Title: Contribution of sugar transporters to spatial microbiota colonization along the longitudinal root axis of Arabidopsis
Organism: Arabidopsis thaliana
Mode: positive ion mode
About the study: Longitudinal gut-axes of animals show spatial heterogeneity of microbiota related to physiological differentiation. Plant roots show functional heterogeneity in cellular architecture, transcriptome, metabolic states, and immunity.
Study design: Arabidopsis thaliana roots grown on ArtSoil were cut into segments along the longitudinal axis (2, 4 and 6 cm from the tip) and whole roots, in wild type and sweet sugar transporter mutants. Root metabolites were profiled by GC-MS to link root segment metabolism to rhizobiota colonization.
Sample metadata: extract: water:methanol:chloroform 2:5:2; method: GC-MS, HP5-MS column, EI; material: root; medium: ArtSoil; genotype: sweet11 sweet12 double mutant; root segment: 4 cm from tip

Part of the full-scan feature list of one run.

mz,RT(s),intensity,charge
128.0,662,4.4e3,-
159.0,662,4.2e3,-
129.0,662,4.0e3,-
102.0,662,1.5e3,-
201.0,662,1.5e3,-
111.0,662,1.4e4,1
141.0,662,8.6e3,-
275.1,662,6.6e3,1
185.0,662,3.8e3,-
217.1,662,2.6e3,-
204.0,662,2.4e3,-
143.0,662,2.2e3,-
142.0,662,2.1e3,-
157.0,662,1.6e3,-
172.1,662,5.4e3,-
83.0,662,3.6e3,-
227.1,663,1.6e3,-
355.0,664,2.9e3,-
324.9,664,1.8e3,1
221.1,664,1.0e4,1
517.1,664,2.7e3,1
342.0,664,2.0e3,-
341.0,664,4.9e3,-
101.0,666,2.3e3,-
89.0,666,1.6e3,-
214.1,667,5.3e3,-
87.1,667,3.9e3,-
115.0,667,2.9e3,-
172.0,667,2.8e3,-
81.0,667,2.3e3,-
146.0,667,2.2e3,-
171.1,667,2.2e3,-
82.1,667,2.2e3,-
227.1,667,1.9e3,-
91.0,667,1.8e3,-
129.0,667,1.4e4,-
229.1,667,1.1e4,1
109.1,667,1.0e4,-
96.1,667,8.5e3,-
141.1,667,8.1e3,-
